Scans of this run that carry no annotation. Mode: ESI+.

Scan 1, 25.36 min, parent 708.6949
++++ (>70%):
650.7391
+++ (30-70%):
632.6976	663.5314	690.6243
++ (10-30%):
648.4368	650.0892	691.6855
+ (<10%):
309.2957	311.3545	411.3995	435.1608	466.5145	577.5130	578.3914	620.2646	623.2994	632.0065	652.5969	662.6545	672.5370	673.5681	700.2394

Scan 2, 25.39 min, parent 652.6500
++++ (>70%):
634.6477
++ (10-30%):
280.2993	298.3098	311.2937	354.3723
+ (<10%):
266.2842	284.2943	286.2729	297.2783	316.3207	368.3885	616.6379

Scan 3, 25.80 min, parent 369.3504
++++ (>70%):
369.3457
+++ (30-70%):
243.2457
++ (10-30%):
135.1471	147.1095	149.1721	161.1492	175.1789	189.1664	203.1813	215.1696	219.2224	229.1790	233.2394	257.2579	259.2450	273.2707	287.2722
+ (<10%):
163.2027	205.2220	217.2074	247.3138	313.3317

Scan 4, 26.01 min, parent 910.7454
++++ (>70%):
601.5700	893.8025
+++ (30-70%):
599.5470
++ (10-30%):
875.7988
+ (<10%):
597.5640	611.4993	613.5325	615.5944	623.5919	892.9521

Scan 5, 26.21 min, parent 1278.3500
++++ (>70%):
355.0057	429.0589
+++ (30-70%):
281.0236	356.0469	357.0551	430.0453	431.1108	503.0492	504.1194	505.1273	1261.2555
++ (10-30%):
282.0407	340.9560	341.9316	1260.3502
+ (<10%):
267.0962	282.9844	299.1188	325.1106	327.0382	343.0023	576.9940

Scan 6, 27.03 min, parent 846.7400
++++ (>70%):
829.7758
+++ (30-70%):
550.5156	551.5163
++ (10-30%):
549.4999	572.5620	573.5353	575.4926	811.7720	829.0187
+ (<10%):
523.4960	546.4979	547.4895	548.4913	553.5939	571.5192	574.5179	576.5134	577.5415	600.5560	601.5789	602.5522	603.5453

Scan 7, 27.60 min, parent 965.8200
++++ (>70%):
644.5375	947.9454
+++ (30-70%):
643.5848	905.9306	948.9172
++ (10-30%):
259.2444	561.5632	563.6689	575.5889	617.6540	656.6451	657.6215	664.7586	692.8265	904.8534	907.0073	907.8812	920.9633	930.0496	947.0924
+ (<10%):
601.5259	834.8107

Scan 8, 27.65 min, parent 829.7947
++++ (>70%):
570.7943	571.5396
+++ (30-70%):
523.6923	524.5868
++ (10-30%):
572.4249
+ (<10%):
525.5447	812.8787	813.8802

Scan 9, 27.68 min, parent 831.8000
++++ (>70%):
571.5498	572.5522
+++ (30-70%):
524.4745	525.4774
++ (10-30%):
523.4706	570.5463
+ (<10%):
95.0851	109.1009	123.1166	225.2209	226.2242	272.2956	273.2992

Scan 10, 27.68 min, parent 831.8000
++++ (>70%):
571.6081	572.5670
+++ (30-70%):
524.5182	525.5060
++ (10-30%):
523.5269	570.6836	814.8299
+ (<10%):
549.5997	575.5414	603.5773	813.8246

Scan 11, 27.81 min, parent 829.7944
++++ (>70%):
570.5457
+++ (30-70%):
523.4711
++ (10-30%):
225.2209
+ (<10%):
95.0850	109.1008	121.1009	123.1165	135.1167	254.2860	272.2957	299.2567

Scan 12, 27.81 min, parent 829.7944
++++ (>70%):
570.6375
+++ (30-70%):
523.5444
++ (10-30%):
570.0306
+ (<10%):
571.3422	813.0012

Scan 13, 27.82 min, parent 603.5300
++++ (>70%):
603.5256
++ (10-30%):
265.3024
+ (<10%):
135.1743	245.2647	246.2702	247.2804	263.3058	264.3026	266.2743	319.3325	320.3173	321.3062	322.3517	338.3380	339.3470	340.3260	510.5364	528.5656	529.5605	546.5526	547.5612	584.4930

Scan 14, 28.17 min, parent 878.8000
++++ (>70%):
578.6510
+++ (30-70%):
577.7704	579.5048	604.6661	605.5875
++ (10-30%):
603.7250	860.9025	861.8907

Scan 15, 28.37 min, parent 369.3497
++++ (>70%):
243.2045
+++ (30-70%):
135.1289	147.1335	161.1301	175.1604	189.1696	203.1744	229.2617	233.2458	257.2167	259.2626	273.2384	287.2694
++ (10-30%):
149.1128	163.1387	205.1938	215.1658	217.2626	219.2243	245.2411	247.2362	313.2896

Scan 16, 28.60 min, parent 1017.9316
++++ (>70%):
369.3359
+++ (30-70%):
649.6424
++ (10-30%):
647.6548
+ (<10%):
243.1988	287.3146	493.4807	565.5486	661.6562	729.7024	737.7378

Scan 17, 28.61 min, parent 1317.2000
++++ (>70%):
1298.9720	1300.1056
+++ (30-70%):
948.7717	1135.7212	1257.3026	1268.9244	1286.2339
++ (10-30%):
559.5927	656.4841	843.9604	854.9468	908.0352	929.7764	1007.3287	1097.0497	1125.9541	1157.7100	1226.3760	1245.3623	1267.9979	1273.3301	1274.7301

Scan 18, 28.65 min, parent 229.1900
++++ (>70%):
133.0947	147.1205	173.1455
+++ (30-70%):
119.1181	121.1247	159.2090	201.1935
++ (10-30%):
81.0491	107.1235	145.1367
+ (<10%):
93.0971	105.0920	131.0991	161.1708	211.2168	212.1370

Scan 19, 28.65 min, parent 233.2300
++++ (>70%):
149.0918	177.1561
+++ (30-70%):
95.0826	123.1110	163.1261
++ (10-30%):
81.0660	107.0657	109.0789	135.0977	137.1744	151.1640
+ (<10%):
97.1026	111.1241	191.2458	205.2540

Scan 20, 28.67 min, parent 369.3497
++++ (>70%):
369.3536
+++ (30-70%):
161.1610	233.2403	243.1959
++ (10-30%):
135.1028	147.1259	149.1194	175.1384	189.1614	203.1953	205.2073	215.1872	219.2166	229.1963	247.2122	257.1979	259.2296	273.2834	287.2858
+ (<10%):
179.2122	217.1670	245.2308

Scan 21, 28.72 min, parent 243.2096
++++ (>70%):
161.1125	243.2129
+++ (30-70%):
135.1033	147.1207	187.1619
++ (10-30%):
95.1022	107.0541	121.1278	133.0641	149.1684	173.1365	201.2168	215.1738
+ (<10%):
109.1324	111.1058	119.1008	159.1485	163.1824	175.2202	197.0862

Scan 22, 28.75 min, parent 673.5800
++++ (>70%):
303.3019	304.2531
++ (10-30%):
305.2310
+ (<10%):
370.3799

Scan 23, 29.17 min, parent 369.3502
++++ (>70%):
243.2032
+++ (30-70%):
135.0980	147.0997	149.1301	161.1036	175.1105	189.1830	203.1606	215.1526	219.2085	229.2005	233.2032	257.2160	259.2054	273.2344	287.2640
++ (10-30%):
163.1165	179.1629	205.1931	217.1537	247.2326	313.2931

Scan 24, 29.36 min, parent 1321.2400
++++ (>70%):
1303.0925
+++ (30-70%):
1285.5518
++ (10-30%):
380.1561	506.4645	599.3212	649.0132	656.5095	684.6089	739.4131	776.3077	997.2105	1037.9832	1049.2432	1101.9202	1192.1334	1228.4655	1261.6871	1264.9624	1271.1884	1273.9529	1280.2795
+ (<10%):
333.3349

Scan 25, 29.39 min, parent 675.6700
++++ (>70%):
675.6675
+++ (30-70%):
305.2862	306.2499
++ (10-30%):
307.2764
+ (<10%):
370.3745	371.3747

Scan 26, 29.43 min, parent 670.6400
++++ (>70%):
652.6182	653.4161
+++ (30-70%):
303.2550	369.3609	370.4565	371.3776	611.3754	612.4503
++ (10-30%):
268.8283	283.1987	285.2180	311.3497	425.3520	440.2881	469.5353	532.3939	541.4163	555.4728	610.4711	613.2532	635.3800	654.2216

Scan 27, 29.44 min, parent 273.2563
++++ (>70%):
217.1747
+++ (30-70%):
147.1253	161.1300	175.1715	177.2142	189.1689	203.1771
++ (10-30%):
81.1051	95.0961	107.1024	121.1306	133.0678	135.1096	149.1671	165.1643	231.1917	245.2910
+ (<10%):
193.2171	215.2532	255.2495

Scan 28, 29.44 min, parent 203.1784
++++ (>70%):
147.0941
+++ (30-70%):
107.1034	121.0785	133.1087	175.1211
++ (10-30%):
109.1236	161.1747
+ (<10%):
93.0535	123.0680	143.0160	162.0455	185.1906

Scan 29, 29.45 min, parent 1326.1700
++++ (>70%):
674.7786
+++ (30-70%):
673.7865	1266.2272
++ (10-30%):
438.2805	593.7428	604.7716	607.7357	857.9815	916.2567	919.9155	987.3719	1011.7603	1073.9055	1262.8065	1267.1542	1282.2609	1296.3042	1308.2244
+ (<10%):
675.6990	1125.9698	1277.0695	1309.0374

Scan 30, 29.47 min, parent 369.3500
++++ (>70%):
369.3451
+++ (30-70%):
161.1377	243.1977
++ (10-30%):
135.1076	147.1181	149.1131	175.1573	189.1444	203.1761	215.1624	217.1847	219.2662	229.1797	233.2653	247.2996	257.2315	259.2219	273.2294	287.2467
+ (<10%):
163.1361	205.2155	313.2863

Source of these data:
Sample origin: Homo sapiens
MS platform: LTQ Velos ETD
Study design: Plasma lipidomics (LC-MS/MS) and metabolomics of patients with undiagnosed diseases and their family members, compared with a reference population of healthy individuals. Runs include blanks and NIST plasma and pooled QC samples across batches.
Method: LC-MS/MS lipidomics, positive mode
Material: blood plasma
Dataset: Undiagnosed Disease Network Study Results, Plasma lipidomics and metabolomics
